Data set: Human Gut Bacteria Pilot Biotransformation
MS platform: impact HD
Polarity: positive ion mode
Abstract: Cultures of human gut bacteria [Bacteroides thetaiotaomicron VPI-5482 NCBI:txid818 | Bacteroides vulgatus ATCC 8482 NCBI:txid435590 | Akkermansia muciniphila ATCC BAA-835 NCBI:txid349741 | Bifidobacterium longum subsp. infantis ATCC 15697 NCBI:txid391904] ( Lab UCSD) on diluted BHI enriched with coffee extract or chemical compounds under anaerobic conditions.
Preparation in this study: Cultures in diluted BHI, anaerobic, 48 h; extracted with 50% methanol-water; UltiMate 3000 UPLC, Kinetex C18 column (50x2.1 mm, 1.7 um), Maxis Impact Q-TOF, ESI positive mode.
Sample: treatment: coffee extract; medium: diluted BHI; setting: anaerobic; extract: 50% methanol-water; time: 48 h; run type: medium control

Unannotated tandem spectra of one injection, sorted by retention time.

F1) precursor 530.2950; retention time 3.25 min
| m/z | rel. int. |
|---|---|
| 302.1325 | 7 |
| 284.1204 | 8 |
| 274.1349 | 4 |
| 230.1342 | 16 |
| 229.1308 | 100 |
| 217.1099 | 4 |
| 156.0462 | 4 |
| 155.0473 | 56 |
| 127.0472 | 32 |
| 120.0396 | 11 |
| 70.0115 | 9 |

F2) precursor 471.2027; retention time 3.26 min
| m/z | rel. int. |
|---|---|
| 382.1169 | 27 |
| 288.0998 | 19 |
| 229.1311 | 100 |
| 217.0562 | 91 |
| 212.0753 | 20 |
| 189.0582 | 41 |
| 185.0629 | 30 |
| 171.0448 | 50 |
| 167.0478 | 22 |
| 129.0262 | 27 |
| 120.0399 | 68 |
| 83.9967 | 19 |
| 74.0076 | 37 |
| 70.0109 | 36 |

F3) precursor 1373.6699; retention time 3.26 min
| m/z | rel. int. |
|---|---|
| 1373.6680 | 79 |
| 1145.5273 | 12 |
| 936.4275 | 13 |
| 935.4244 | 39 |
| 934.4229 | 99 |
| 916.4135 | 21 |
| 906.4285 | 12 |
| 821.3375 | 21 |
| 553.3311 | 14 |
| 534.2178 | 14 |
| 441.2457 | 25 |
| 440.2436 | 100 |
| 229.1308 | 39 |
| 212.0764 | 12 |

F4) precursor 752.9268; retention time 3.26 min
| m/z | rel. int. |
|---|---|
| 653.3596 | 46 |
| 639.3614 | 18 |
| 638.3552 | 32 |
| 635.3520 | 17 |
| 540.2771 | 17 |
| 453.2395 | 38 |
| 428.2027 | 16 |
| 425.2433 | 16 |
| 341.1661 | 16 |
| 340.1534 | 18 |
| 230.0913 | 18 |
| 229.1322 | 20 |
| 226.0954 | 28 |
| 215.1120 | 100 |

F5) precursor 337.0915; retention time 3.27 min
| m/z | rel. int. |
|---|---|
| 337.0901 | 22 |
| 292.9687 | 18 |
| 244.1434 | 25 |
| 215.9594 | 92 |
| 197.9480 | 67 |
| 179.9340 | 36 |
| 129.0634 | 20 |
| 120.0397 | 14 |
| 119.9200 | 19 |
| 116.9441 | 17 |
| 110.0283 | 100 |
| 101.9046 | 35 |
| 98.9298 | 14 |
| 70.0116 | 28 |

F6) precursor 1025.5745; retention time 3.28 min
| m/z | rel. int. |
|---|---|
| 1025.5743 | 46 |
| 829.4378 | 12 |
| 828.4379 | 49 |
| 827.4355 | 100 |
| 783.4731 | 5 |
| 782.4689 | 18 |
| 781.4650 | 39 |
| 653.4049 | 9 |
| 584.3260 | 12 |
| 583.3223 | 34 |
| 455.2586 | 11 |
| 373.1613 | 7 |
| 342.1677 | 10 |
| 245.0914 | 5 |

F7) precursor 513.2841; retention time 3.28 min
| m/z | rel. int. |
|---|---|
| 472.2864 | 16 |
| 456.2612 | 8 |
| 455.2580 | 29 |
| 427.2613 | 14 |
| 343.1705 | 7 |
| 342.1672 | 29 |
| 246.0954 | 14 |
| 245.0928 | 100 |
| 217.1075 | 10 |
| 199.1176 | 15 |
| 171.1175 | 29 |
| 120.0397 | 9 |
| 83.9953 | 6 |
| 70.0113 | 10 |

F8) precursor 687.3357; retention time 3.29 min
| m/z | rel. int. |
|---|---|
| 685.3693 | 9 |
| 647.3042 | 9 |
| 534.2181 | 18 |
| 440.2421 | 19 |
| 428.2060 | 27 |
| 331.1486 | 10 |
| 323.1566 | 8 |
| 288.1025 | 8 |
| 230.1343 | 14 |
| 229.1308 | 100 |
| 217.0565 | 16 |
| 212.0772 | 13 |
| 120.0393 | 8 |
| 70.0118 | 10 |

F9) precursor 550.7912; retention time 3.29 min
| m/z | rel. int. |
|---|---|
| 365.2081 | 24 |
| 337.2105 | 25 |
| 263.1184 | 11 |
| 252.1133 | 10 |
| 245.1079 | 13 |
| 235.1211 | 15 |
| 231.0912 | 9 |
| 230.0899 | 100 |
| 217.1072 | 10 |
| 213.0614 | 12 |
| 183.1198 | 14 |
| 155.0478 | 13 |
| 136.0379 | 19 |
| 70.0118 | 12 |

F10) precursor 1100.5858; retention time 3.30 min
| m/z | rel. int. |
|---|---|
| 1100.5864 | 83 |
| 872.4802 | 8 |
| 871.4775 | 18 |
| 839.4547 | 21 |
| 838.4509 | 36 |
| 609.3360 | 16 |
| 595.3261 | 30 |
| 594.3241 | 100 |
| 366.2098 | 8 |
| 365.2072 | 33 |
| 337.2110 | 16 |
| 263.1191 | 8 |
| 245.1067 | 8 |
| 230.0898 | 11 |

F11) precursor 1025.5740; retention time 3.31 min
| m/z | rel. int. |
|---|---|
| 1025.5729 | 41 |
| 829.4376 | 14 |
| 828.4364 | 40 |
| 827.4349 | 100 |
| 782.4678 | 19 |
| 781.4645 | 37 |
| 682.3902 | 8 |
| 653.4009 | 10 |
| 584.3254 | 18 |
| 583.3227 | 41 |
| 455.2595 | 13 |
| 373.1604 | 6 |
| 342.1652 | 6 |
| 245.0930 | 7 |

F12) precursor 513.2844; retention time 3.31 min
| m/z | rel. int. |
|---|---|
| 472.2849 | 12 |
| 456.2582 | 12 |
| 455.2601 | 27 |
| 427.2632 | 13 |
| 358.2014 | 11 |
| 343.1689 | 10 |
| 342.1691 | 25 |
| 246.0970 | 9 |
| 245.0920 | 100 |
| 217.1087 | 15 |
| 199.1170 | 14 |
| 171.1176 | 32 |
| 120.0384 | 16 |
| 70.0112 | 10 |

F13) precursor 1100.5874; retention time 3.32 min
| m/z | rel. int. |
|---|---|
| 1100.5864 | 72 |
| 872.4719 | 12 |
| 871.4773 | 20 |
| 839.4559 | 18 |
| 838.4504 | 38 |
| 610.3351 | 7 |
| 609.3366 | 16 |
| 595.3271 | 34 |
| 594.3237 | 100 |
| 365.2070 | 41 |
| 337.2107 | 16 |
| 263.1161 | 11 |
| 245.1061 | 7 |
| 230.0905 | 10 |

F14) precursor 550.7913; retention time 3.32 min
| m/z | rel. int. |
|---|---|
| 399.1944 | 12 |
| 365.2057 | 29 |
| 337.2085 | 38 |
| 337.0922 | 10 |
| 263.1209 | 15 |
| 245.1078 | 16 |
| 235.1211 | 23 |
| 231.0917 | 19 |
| 230.0904 | 100 |
| 217.1116 | 12 |
| 183.1202 | 18 |
| 136.0376 | 22 |
| 133.0225 | 10 |
| 70.0111 | 10 |

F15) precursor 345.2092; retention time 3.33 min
| m/z | rel. int. |
|---|---|
| 252.1314 | 11 |
| 251.1291 | 59 |
| 229.1298 | 26 |
| 224.1317 | 11 |
| 223.1307 | 74 |
| 214.1034 | 16 |
| 183.1184 | 10 |
| 178.1048 | 17 |
| 169.0777 | 13 |
| 163.0419 | 13 |
| 110.0279 | 100 |
| 104.9898 | 12 |
| 86.0476 | 10 |
| 70.0116 | 32 |

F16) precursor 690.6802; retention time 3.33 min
| m/z | rel. int. |
|---|---|
| 673.3433 | 18 |
| 485.2381 | 15 |
| 461.2811 | 21 |
| 439.2812 | 24 |
| 429.2090 | 21 |
| 428.2062 | 100 |
| 397.1573 | 15 |
| 331.1453 | 47 |
| 323.1538 | 19 |
| 251.1305 | 23 |
| 229.1306 | 61 |
| 226.0946 | 20 |
| 195.0840 | 18 |
| 120.0391 | 19 |

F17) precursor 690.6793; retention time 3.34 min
| m/z | rel. int. |
|---|---|
| 673.3427 | 18 |
| 623.8151 | 17 |
| 439.2843 | 21 |
| 429.2088 | 30 |
| 428.2058 | 100 |
| 331.1465 | 36 |
| 323.1548 | 18 |
| 278.1307 | 17 |
| 269.0889 | 23 |
| 234.0867 | 17 |
| 229.1300 | 50 |
| 226.0927 | 22 |
| 195.0840 | 23 |
| 120.0397 | 35 |

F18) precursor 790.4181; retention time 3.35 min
| m/z | rel. int. |
|---|---|
| 790.4187 | 96 |
| 627.3499 | 11 |
| 530.2938 | 21 |
| 505.2386 | 9 |
| 385.2231 | 7 |
| 384.2230 | 25 |
| 383.2200 | 100 |
| 286.1590 | 27 |
| 261.1024 | 15 |
| 245.1069 | 13 |
| 233.1053 | 16 |
| 229.1316 | 64 |
| 155.0471 | 12 |
| 120.0396 | 10 |

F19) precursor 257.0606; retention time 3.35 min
| m/z | rel. int. |
|---|---|
| 194.9733 | 19 |
| 163.0068 | 34 |
| 152.9723 | 19 |
| 150.9332 | 19 |
| 136.9857 | 29 |
| 135.0054 | 24 |
| 134.9578 | 23 |
| 123.0036 | 68 |
| 119.9189 | 17 |
| 116.9445 | 48 |
| 107.0052 | 65 |
| 101.9048 | 47 |
| 98.9296 | 100 |
| 95.0018 | 49 |

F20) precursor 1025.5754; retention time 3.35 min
| m/z | rel. int. |
|---|---|
| 1025.5763 | 63 |
| 829.4438 | 9 |
| 828.4431 | 45 |
| 827.4342 | 100 |
| 782.4601 | 14 |
| 781.4708 | 43 |
| 682.3925 | 18 |
| 654.3969 | 14 |
| 653.4098 | 13 |
| 584.3243 | 7 |
| 583.3244 | 42 |
| 455.2593 | 13 |
| 344.1768 | 7 |
| 342.1672 | 17 |

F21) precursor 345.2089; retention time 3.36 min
| m/z | rel. int. |
|---|---|
| 251.1284 | 60 |
| 244.1436 | 13 |
| 234.1004 | 12 |
| 229.1310 | 46 |
| 224.1338 | 13 |
| 223.1305 | 79 |
| 214.1016 | 18 |
| 178.1060 | 13 |
| 163.0425 | 21 |
| 155.0593 | 12 |
| 120.0401 | 12 |
| 110.0283 | 100 |
| 104.9886 | 22 |
| 70.0121 | 30 |

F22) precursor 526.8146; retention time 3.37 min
| m/z | rel. int. |
|---|---|
| 523.3311 | 4 |
| 441.7582 | 6 |
| 398.7358 | 5 |
| 313.6780 | 7 |
| 240.1331 | 4 |
| 230.1332 | 14 |
| 229.1311 | 100 |
| 183.1198 | 7 |
| 171.0808 | 4 |
| 169.0994 | 5 |
| 155.0475 | 7 |
| 86.0476 | 12 |
| 70.0117 | 15 |

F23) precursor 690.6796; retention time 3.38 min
| m/z | rel. int. |
|---|---|
| 682.8544 | 17 |
| 682.3493 | 15 |
| 673.3488 | 17 |
| 485.2356 | 16 |
| 429.2081 | 26 |
| 428.2062 | 100 |
| 397.1576 | 16 |
| 331.1479 | 35 |
| 323.1567 | 20 |
| 269.0905 | 26 |
| 229.1310 | 38 |
| 226.0944 | 20 |
| 195.0844 | 18 |
| 70.0119 | 17 |

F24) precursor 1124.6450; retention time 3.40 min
| m/z | rel. int. |
|---|---|
| 1124.6445 | 49 |
| 928.5116 | 16 |
| 927.5088 | 47 |
| 926.5052 | 100 |
| 783.4743 | 5 |
| 782.4681 | 20 |
| 781.4644 | 48 |
| 653.4013 | 9 |
| 584.3253 | 12 |
| 583.3240 | 39 |
| 472.2367 | 9 |
| 455.2607 | 11 |
| 344.1685 | 10 |
| 342.1686 | 9 |

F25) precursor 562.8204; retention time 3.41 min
| m/z | rel. int. |
|---|---|
| 555.3279 | 23 |
| 486.2671 | 24 |
| 472.2873 | 36 |
| 456.2637 | 24 |
| 455.2604 | 67 |
| 344.1684 | 100 |
| 342.1696 | 46 |
| 326.1573 | 23 |
| 292.1497 | 26 |
| 245.1040 | 28 |
| 227.0790 | 68 |
| 199.1168 | 46 |
| 199.0794 | 54 |
| 171.1176 | 94 |

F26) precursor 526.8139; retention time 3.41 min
| m/z | rel. int. |
|---|---|
| 524.3264 | 9 |
| 398.7405 | 7 |
| 376.2085 | 9 |
| 336.1898 | 7 |
| 313.6781 | 14 |
| 230.1335 | 23 |
| 229.1305 | 100 |
| 183.1208 | 16 |
| 171.0836 | 6 |
| 169.1009 | 11 |
| 155.0469 | 13 |
| 116.0281 | 7 |
| 86.0473 | 10 |
| 70.0108 | 17 |

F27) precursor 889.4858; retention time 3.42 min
| m/z | rel. int. |
|---|---|
| 889.4885 | 20 |
| 628.3510 | 14 |
| 627.3515 | 34 |
| 530.2917 | 5 |
| 399.1934 | 6 |
| 384.2224 | 17 |
| 383.2191 | 100 |
| 360.1808 | 9 |
| 286.1570 | 10 |
| 263.1186 | 9 |
| 245.1069 | 11 |
| 229.1310 | 25 |
| 217.1088 | 9 |

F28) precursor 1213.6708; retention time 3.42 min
| m/z | rel. int. |
|---|---|
| 1213.6709 | 56 |
| 1001.5131 | 10 |
| 985.5731 | 14 |
| 984.5651 | 21 |
| 839.4555 | 16 |
| 838.4438 | 34 |
| 620.3484 | 8 |
| 609.3383 | 9 |
| 595.3292 | 22 |
| 594.3244 | 100 |
| 473.2752 | 9 |
| 365.2102 | 26 |
| 337.2108 | 12 |
| 230.0892 | 18 |

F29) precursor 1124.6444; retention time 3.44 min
| m/z | rel. int. |
|---|---|
| 1124.6437 | 45 |
| 928.5129 | 14 |
| 927.5087 | 49 |
| 926.5060 | 100 |
| 782.4683 | 26 |
| 781.4648 | 53 |
| 682.3980 | 6 |
| 653.4042 | 8 |
| 584.3276 | 14 |
| 583.3210 | 42 |
| 472.2355 | 9 |
| 455.2603 | 11 |
| 344.1672 | 12 |
| 342.1672 | 9 |

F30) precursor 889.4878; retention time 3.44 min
| m/z | rel. int. |
|---|---|
| 889.4878 | 19 |
| 628.3552 | 13 |
| 627.3511 | 39 |
| 399.1953 | 6 |
| 384.2219 | 23 |
| 383.2188 | 100 |
| 360.1798 | 9 |
| 286.1595 | 10 |
| 263.1190 | 8 |
| 245.1063 | 9 |
| 229.1310 | 21 |
| 217.1089 | 9 |

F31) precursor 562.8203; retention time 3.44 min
| m/z | rel. int. |
|---|---|
| 472.2850 | 24 |
| 455.2596 | 59 |
| 427.2646 | 24 |
| 345.1761 | 23 |
| 344.1695 | 100 |
| 342.1674 | 41 |
| 245.1034 | 28 |
| 229.0925 | 22 |
| 227.0788 | 63 |
| 199.1164 | 30 |
| 199.0796 | 53 |
| 171.1169 | 72 |
| 118.0458 | 26 |
| 72.0272 | 21 |

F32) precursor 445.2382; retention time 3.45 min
| m/z | rel. int. |
|---|---|
| 400.2023 | 10 |
| 399.1926 | 31 |
| 383.2198 | 41 |
| 286.1591 | 32 |
| 245.1101 | 32 |
| 235.1212 | 48 |
| 229.1311 | 86 |
| 218.1107 | 14 |
| 217.1077 | 38 |
| 155.0485 | 24 |
| 136.0374 | 100 |
| 110.0273 | 10 |
| 86.0494 | 11 |
| 70.0125 | 18 |

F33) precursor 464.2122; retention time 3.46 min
| m/z | rel. int. |
|---|---|
| 464.2116 | 27 |
| 441.7100 | 6 |
| 409.6675 | 13 |
| 409.1703 | 7 |
| 408.6707 | 13 |
| 408.1691 | 44 |
| 407.6685 | 100 |
| 361.0146 | 7 |
| 358.1273 | 11 |
| 316.9413 | 6 |
| 266.1080 | 6 |
| 136.0368 | 17 |
| 110.0262 | 6 |
| 86.0479 | 14 |

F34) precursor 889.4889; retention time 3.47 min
| m/z | rel. int. |
|---|---|
| 889.4875 | 15 |
| 628.3522 | 14 |
| 627.3492 | 35 |
| 399.1926 | 6 |
| 384.2212 | 19 |
| 383.2188 | 100 |
| 360.1787 | 9 |
| 286.1584 | 11 |
| 263.1196 | 10 |
| 245.1065 | 10 |
| 235.1208 | 5 |
| 229.1311 | 30 |
| 217.1083 | 10 |
| 155.0460 | 5 |

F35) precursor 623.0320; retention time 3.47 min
| m/z | rel. int. |
|---|---|
| 623.0326 | 100 |
| 558.0132 | 24 |
| 541.0057 | 9 |
| 540.0029 | 76 |
| 477.9838 | 28 |
| 475.9881 | 15 |
| 457.9783 | 5 |
| 455.9795 | 12 |
| 415.9636 | 10 |
| 413.9676 | 11 |
| 393.9602 | 13 |
| 351.9478 | 6 |
| 333.9355 | 5 |
| 331.9400 | 7 |

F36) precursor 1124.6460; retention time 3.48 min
| m/z | rel. int. |
|---|---|
| 1124.6465 | 57 |
| 928.5083 | 11 |
| 927.5070 | 40 |
| 926.5071 | 100 |
| 782.4695 | 16 |
| 781.4637 | 53 |
| 653.4061 | 7 |
| 594.3298 | 6 |
| 584.3259 | 14 |
| 583.3224 | 35 |
| 472.2792 | 9 |
| 472.2335 | 8 |
| 455.2585 | 9 |
| 344.1690 | 12 |

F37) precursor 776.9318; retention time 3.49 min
| m/z | rel. int. |
|---|---|
| 725.4303 | 20 |
| 707.4056 | 8 |
| 584.3341 | 12 |
| 583.3218 | 22 |
| 472.2865 | 8 |
| 397.2424 | 7 |
| 395.2452 | 8 |
| 373.1622 | 13 |
| 358.2022 | 8 |
| 355.1594 | 9 |
| 331.1479 | 22 |
| 245.0917 | 100 |
| 244.1079 | 8 |
| 230.0908 | 14 |

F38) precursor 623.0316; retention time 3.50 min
| m/z | rel. int. |
|---|---|
| 623.0330 | 100 |
| 558.0140 | 29 |
| 541.0051 | 8 |
| 540.0037 | 85 |
| 477.9846 | 32 |
| 475.9880 | 14 |
| 455.9795 | 15 |
| 415.9634 | 14 |
| 413.9688 | 14 |
| 393.9609 | 18 |
| 353.9417 | 4 |
| 351.9474 | 7 |
| 331.9403 | 10 |
| 289.9257 | 6 |

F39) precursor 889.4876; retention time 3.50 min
| m/z | rel. int. |
|---|---|
| 889.4886 | 19 |
| 628.3558 | 13 |
| 627.3499 | 37 |
| 530.2983 | 4 |
| 399.1961 | 4 |
| 384.2219 | 19 |
| 383.2193 | 100 |
| 360.1792 | 13 |
| 286.1589 | 9 |
| 263.1192 | 10 |
| 245.1057 | 13 |
| 229.1312 | 23 |
| 217.1073 | 9 |
| 155.0471 | 6 |

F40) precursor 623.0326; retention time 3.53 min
| m/z | rel. int. |
|---|---|
| 623.0319 | 100 |
| 558.0145 | 25 |
| 541.0070 | 9 |
| 540.0032 | 75 |
| 477.9843 | 32 |
| 475.9871 | 17 |
| 457.9780 | 5 |
| 455.9809 | 12 |
| 415.9628 | 11 |
| 413.9662 | 11 |
| 393.9615 | 16 |
| 351.9462 | 6 |
| 331.9394 | 8 |
| 289.9272 | 5 |

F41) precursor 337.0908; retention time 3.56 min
| m/z | rel. int. |
|---|---|
| 337.0929 | 37 |
| 292.9690 | 16 |
| 244.1452 | 21 |
| 215.9609 | 87 |
| 197.9465 | 100 |
| 179.9335 | 42 |
| 147.0767 | 14 |
| 137.9343 | 16 |
| 129.0642 | 14 |
| 120.0388 | 19 |
| 119.9164 | 25 |
| 110.0283 | 59 |
| 101.9053 | 46 |
| 98.9291 | 22 |

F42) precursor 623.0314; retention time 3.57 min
| m/z | rel. int. |
|---|---|
| 623.0319 | 100 |
| 558.0162 | 25 |
| 541.0060 | 10 |
| 540.0027 | 78 |
| 477.9834 | 30 |
| 475.9876 | 17 |
| 455.9792 | 19 |
| 415.9641 | 10 |
| 413.9656 | 10 |
| 393.9619 | 14 |
| 353.9420 | 4 |
| 351.9495 | 4 |
| 331.9388 | 7 |
| 289.9273 | 4 |

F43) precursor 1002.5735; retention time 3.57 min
| m/z | rel. int. |
|---|---|
| 1002.5703 | 27 |
| 791.4178 | 10 |
| 790.4207 | 20 |
| 628.3584 | 26 |
| 627.3504 | 57 |
| 620.3447 | 11 |
| 473.2716 | 10 |
| 399.1950 | 14 |
| 385.2199 | 10 |
| 384.2238 | 20 |
| 383.2193 | 100 |
| 286.1574 | 16 |
| 229.1329 | 17 |
| 136.0361 | 11 |

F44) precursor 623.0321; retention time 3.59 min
| m/z | rel. int. |
|---|---|
| 623.0325 | 100 |
| 558.0140 | 31 |
| 541.0065 | 12 |
| 540.0026 | 82 |
| 477.9840 | 33 |
| 475.9883 | 16 |
| 457.9779 | 6 |
| 455.9800 | 15 |
| 415.9619 | 11 |
| 413.9690 | 11 |
| 393.9619 | 18 |
| 353.9431 | 5 |
| 351.9470 | 7 |
| 331.9395 | 11 |

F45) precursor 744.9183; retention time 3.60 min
| m/z | rel. int. |
|---|---|
| 711.3938 | 8 |
| 686.3962 | 8 |
| 624.8743 | 8 |
| 551.2842 | 9 |
| 550.2837 | 14 |
| 438.2003 | 14 |
| 437.1942 | 46 |
| 409.1971 | 44 |
| 338.1224 | 41 |
| 230.1323 | 11 |
| 229.1294 | 100 |
| 197.1013 | 11 |
| 169.1021 | 29 |
| 70.0125 | 10 |

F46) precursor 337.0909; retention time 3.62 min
| m/z | rel. int. |
|---|---|
| 337.0923 | 30 |
| 292.9707 | 22 |
| 275.9683 | 9 |
| 274.9634 | 11 |
| 244.1439 | 16 |
| 215.9593 | 100 |
| 197.9467 | 61 |
| 179.9339 | 35 |
| 137.9344 | 19 |
| 120.0390 | 13 |
| 119.9176 | 13 |
| 116.9439 | 8 |
| 110.0287 | 37 |
| 101.9040 | 35 |

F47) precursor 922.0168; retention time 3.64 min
| m/z | rel. int. |
|---|---|
| 922.0184 | 100 |
| 693.0577 | 2 |
| 584.3265 | 3 |
| 583.3190 | 4 |
| 569.5736 | 2 |
| 453.2400 | 2 |
| 407.2022 | 2 |
| 342.1718 | 3 |
| 341.1685 | 3 |
| 332.1216 | 3 |
| 245.0909 | 12 |
| 229.1294 | 4 |
| 171.0407 | 4 |
| 86.0478 | 2 |

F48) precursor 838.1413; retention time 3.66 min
| m/z | rel. int. |
|---|---|
| 828.4432 | 7 |
| 827.4363 | 16 |
| 654.3585 | 6 |
| 653.3669 | 20 |
| 638.3534 | 7 |
| 635.3531 | 5 |
| 584.3281 | 8 |
| 583.3217 | 32 |
| 455.2618 | 7 |
| 453.2404 | 11 |
| 427.2636 | 5 |
| 342.1681 | 12 |
| 246.0940 | 9 |
| 245.0916 | 100 |

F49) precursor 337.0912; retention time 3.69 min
| m/z | rel. int. |
|---|---|
| 337.0919 | 52 |
| 244.1418 | 23 |
| 215.9598 | 100 |
| 197.9462 | 79 |
| 179.9335 | 35 |
| 155.9455 | 11 |
| 147.0797 | 11 |
| 129.0625 | 17 |
| 119.9193 | 21 |
| 110.0276 | 42 |
| 101.9051 | 31 |
| 98.9290 | 16 |
| 84.0322 | 12 |
| 70.0107 | 16 |

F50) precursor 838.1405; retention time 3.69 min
| m/z | rel. int. |
|---|---|
| 828.4363 | 11 |
| 827.4422 | 13 |
| 653.3604 | 16 |
| 638.3558 | 8 |
| 584.3215 | 11 |
| 583.3228 | 23 |
| 472.2874 | 10 |
| 455.2584 | 16 |
| 453.2362 | 9 |
| 342.1726 | 9 |
| 340.1483 | 15 |
| 246.0978 | 11 |
| 245.0909 | 100 |
| 226.0949 | 9 |

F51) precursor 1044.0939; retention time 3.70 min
| m/z | rel. int. |
|---|---|
| 1032.6223 | 7 |
| 865.4813 | 10 |
| 829.4338 | 4 |
| 828.4397 | 16 |
| 827.4388 | 29 |
| 584.3251 | 11 |
| 583.3229 | 26 |
| 455.2598 | 8 |
| 373.1629 | 11 |
| 355.1487 | 6 |
| 342.1710 | 6 |
| 246.0941 | 11 |
| 245.0909 | 100 |
| 148.0266 | 6 |

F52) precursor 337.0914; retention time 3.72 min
| m/z | rel. int. |
|---|---|
| 337.0909 | 27 |
| 292.9689 | 30 |
| 252.9498 | 10 |
| 215.9594 | 100 |
| 197.9461 | 70 |
| 179.9339 | 48 |
| 147.0791 | 15 |
| 129.0651 | 12 |
| 119.9192 | 18 |
| 110.0276 | 32 |
| 101.9046 | 30 |
| 98.9299 | 24 |
| 84.0321 | 13 |
| 70.0118 | 15 |

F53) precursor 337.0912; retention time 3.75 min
| m/z | rel. int. |
|---|---|
| 337.0906 | 46 |
| 292.9700 | 26 |
| 274.9570 | 19 |
| 244.1435 | 23 |
| 215.9593 | 86 |
| 197.9468 | 100 |
| 179.9322 | 58 |
| 155.9472 | 15 |
| 137.9332 | 27 |
| 134.9579 | 14 |
| 119.9194 | 23 |
| 110.0260 | 38 |
| 101.9042 | 31 |
| 70.0122 | 15 |

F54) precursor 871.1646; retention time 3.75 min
| m/z | rel. int. |
|---|---|
| 835.4855 | 8 |
| 654.3714 | 10 |
| 653.3648 | 34 |
| 638.3542 | 14 |
| 636.3395 | 11 |
| 635.3463 | 11 |
| 584.3247 | 16 |
| 583.3227 | 33 |
| 455.2575 | 15 |
| 453.2392 | 22 |
| 345.1729 | 14 |
| 344.1682 | 100 |
| 340.1465 | 10 |
| 227.0848 | 23 |

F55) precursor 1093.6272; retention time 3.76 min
| m/z | rel. int. |
|---|---|
| 1032.6012 | 6 |
| 1025.5740 | 7 |
| 928.5145 | 9 |
| 927.5088 | 27 |
| 926.5047 | 36 |
| 584.3294 | 6 |
| 583.3250 | 13 |
| 472.2943 | 6 |
| 472.2343 | 10 |
| 455.2573 | 5 |
| 454.2259 | 5 |
| 345.1700 | 12 |
| 344.1679 | 100 |
| 227.0783 | 8 |

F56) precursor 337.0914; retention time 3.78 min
| m/z | rel. int. |
|---|---|
| 337.0962 | 25 |
| 292.9662 | 36 |
| 274.9575 | 20 |
| 244.1461 | 15 |
| 215.9601 | 100 |
| 197.9470 | 100 |
| 194.9703 | 12 |
| 182.9225 | 12 |
| 179.9331 | 46 |
| 129.0636 | 15 |
| 120.0406 | 15 |
| 110.0281 | 26 |
| 101.9046 | 60 |
| 98.9306 | 18 |

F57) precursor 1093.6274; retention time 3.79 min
| m/z | rel. int. |
|---|---|
| 1025.5837 | 6 |
| 927.5072 | 36 |
| 926.5085 | 46 |
| 865.4916 | 10 |
| 834.4618 | 5 |
| 585.3209 | 7 |
| 583.3229 | 19 |
| 472.2288 | 9 |
| 455.2497 | 7 |
| 345.1718 | 13 |
| 344.1696 | 100 |
| 337.0911 | 5 |
| 228.0795 | 5 |
| 227.0786 | 7 |

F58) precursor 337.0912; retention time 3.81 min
| m/z | rel. int. |
|---|---|
| 337.0944 | 52 |
| 292.9666 | 26 |
| 274.9584 | 16 |
| 252.9484 | 12 |
| 217.9564 | 10 |
| 215.9607 | 100 |
| 197.9457 | 97 |
| 179.9340 | 49 |
| 129.0629 | 14 |
| 119.9198 | 31 |
| 116.9452 | 13 |
| 110.0284 | 54 |
| 101.9047 | 49 |
| 84.0303 | 11 |

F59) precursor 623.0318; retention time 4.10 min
| m/z | rel. int. |
|---|---|
| 623.0325 | 100 |
| 558.0148 | 32 |
| 541.0057 | 9 |
| 540.0037 | 83 |
| 477.9844 | 35 |
| 475.9874 | 15 |
| 457.9770 | 5 |
| 455.9809 | 16 |
| 415.9659 | 10 |
| 413.9671 | 8 |
| 393.9592 | 19 |
| 351.9488 | 7 |
| 331.9391 | 8 |
| 289.9248 | 5 |

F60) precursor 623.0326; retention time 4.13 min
| m/z | rel. int. |
|---|---|
| 623.0326 | 100 |
| 559.0187 | 5 |
| 558.0146 | 30 |
| 541.0062 | 13 |
| 540.0038 | 76 |
| 477.9841 | 27 |
| 475.9879 | 18 |
| 455.9814 | 15 |
| 415.9643 | 13 |
| 413.9672 | 10 |
| 393.9616 | 19 |
| 351.9480 | 6 |
| 331.9396 | 8 |
| 289.9258 | 6 |
